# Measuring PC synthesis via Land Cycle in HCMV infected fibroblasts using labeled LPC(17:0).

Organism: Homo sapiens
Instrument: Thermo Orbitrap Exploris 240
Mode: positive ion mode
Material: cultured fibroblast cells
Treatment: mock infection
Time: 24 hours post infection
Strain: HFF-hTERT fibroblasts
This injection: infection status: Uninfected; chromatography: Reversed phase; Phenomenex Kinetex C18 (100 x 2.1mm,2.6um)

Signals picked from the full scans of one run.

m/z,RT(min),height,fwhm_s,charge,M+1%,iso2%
535.1525,17.36,6.5e4,270,-,-,-
454.2281,17.37,7.1e4,88,-,-,-
512.3369,17.38,5.3e4,36,-,-,-
469.2195,17.40,2.0e5,389,-,-,-
488.3369,17.40,9.7e4,110,-,-,-
918.8469,17.41,4.9e4,3,-,-,-
757.3548,17.43,7.2e4,8,-,-,-
465.2676,17.44,4.8e4,31,-,-,-
457.1364,17.47,1.2e5,181,-,-,-
725.3654,17.49,1.3e5,361,-,-,-
427.1726,17.51,3.0e5,436,-,-,-
371.3155,17.51,7.0e4,223,-,-,-
459.1334,17.51,4.7e4,58,-,-,-
442.2951,17.54,1.1e5,359,-,-,-
726.3688,17.54,7.7e4,155,-,-,-
485.1587,17.54,6.0e4,91,-,-,-
400.1811,17.55,5.4e5,416,1,12,-
762.4566,17.56,6.4e4,109,-,-,-
880.7430,17.56,4.7e4,12,-,-,-
483.2716,17.58,4.2e5,515,-,-,-
449.2726,17.58,4.9e4,22,-,-,-
514.3949,17.59,9.6e4,278,-,-,-
517.2195,17.59,7.6e4,338,-,-,-
665.3081,17.60,9.3e4,156,-,-,-
773.3651,17.62,5.9e4,128,-,-,-
457.1986,17.63,6.7e4,206,-,-,-
626.2329,17.63,5.4e4,146,-,-,-
437.2726,17.65,2.4e5,484,-,-,-
554.3474,17.65,8.0e4,211,-,-,-
355.0698,17.65,5.0e4,14,-,-,-
962.9090,17.65,4.7e4,25,-,-,-
377.2151,17.66,2.8e5,560,-,-,-
467.2621,17.66,1.0e5,270,-,-,-
484.2751,17.66,9.5e4,438,-,-,-
490.2280,17.67,2.6e5,467,-,-,-
399.3661,17.67,8.0e4,306,-,-,-
720.4100,17.67,6.7e4,94,-,-,-
330.3365,17.69,4.5e4,38,-,-,-
527.3196,17.70,8.3e4,294,-,-,-
703.5840,17.70,7.2e4,24,-,-,-
394.1780,17.70,5.5e4,132,-,-,-
214.2165,17.70,4.7e4,53,-,-,-
657.5854,17.71,1.6e5,425,-,-,-
228.2321,17.71,5.5e4,7,-,-,-
904.8312,17.73,8.4e4,31,-,-,-
536.3370,17.73,4.9e4,59,-,-,-
460.3057,17.74,2.1e5,385,-,-,-
499.1832,17.74,8.8e4,89,-,-,-
410.1655,17.74,5.0e4,151,-,-,-
478.3162,17.78,5.8e5,583,-,-,-
569.3664,17.78,1.7e5,389,-,-,-
396.3472,17.78,5.4e4,117,-,-,-
542.1138,17.78,4.9e4,92,-,-,-
658.5886,17.78,4.9e4,104,-,-,-
274.2740,17.80,1.6e5,623,-,-,-
382.3163,17.80,5.2e4,207,-,-,-
441.1883,17.81,6.7e4,152,-,-,-
512.2642,17.81,6.1e4,192,-,-,-
484.2691,17.82,5.9e5,636,-,-,-
466.1447,17.84,7.2e4,82,-,-,-
973.8976,17.89,4.9e4,15,-,-,-
418.2588,17.91,5.2e5,670,-,-,-
568.3630,17.91,4.3e5,447,-,-,-
409.1621,17.91,1.6e5,488,-,-,-
521.3665,17.91,1.6e5,373,-,-,-
740.6756,17.91,1.3e5,10,-,-,-
451.3610,17.91,1.1e5,60,-,-,-
488.3006,17.91,8.5e4,238,-,-,-
824.7691,17.91,6.2e4,44,-,-,-
751.5609,17.92,7.7e4,36,-,-,-
419.2428,17.93,1.8e5,466,-,-,-
713.6478,17.93,8.1e4,163,-,-,-
548.3944,17.93,5.4e4,57,-,-,-
918.8467,17.93,5.3e4,23,-,-,-
479.3923,17.95,1.9e5,339,-,-,-
494.4113,17.95,1.3e5,294,-,-,-
548.3581,17.95,9.9e4,139,-,-,-
563.4142,17.95,9.7e4,64,-,-,-
906.8467,17.95,5.2e4,22,-,-,-
464.2642,17.96,1.5e5,405,-,-,-
225.1961,17.96,8.6e4,406,-,-,-
660.3528,17.96,8.4e4,112,-,-,-
470.2229,17.96,6.4e4,236,-,-,-
349.2948,17.99,6.0e4,164,-,-,-
378.1992,17.99,4.9e4,26,-,-,-
502.3526,18.00,3.6e5,480,-,-,-
586.4524,18.00,1.7e5,496,-,-,-
464.3733,18.00,1.3e5,410,-,-,-
440.3581,18.00,1.2e5,142,1,25,-
678.3630,18.00,7.9e4,100,-,-,-
573.4916,18.00,6.2e4,266,-,-,-
520.3631,18.02,4.4e5,431,-,-,-
398.3628,18.02,2.7e5,545,-,-,-
484.1553,18.02,1.9e5,220,-,-,-
629.5541,18.02,1.7e5,367,-,-,-
506.3474,18.02,8.0e4,140,-,-,-
611.4132,18.02,6.6e4,88,-,-,-
728.6667,18.03,8.2e4,211,-,-,-
756.6976,18.03,6.8e4,33,-,-,-
277.1797,18.03,5.7e4,174,-,-,-
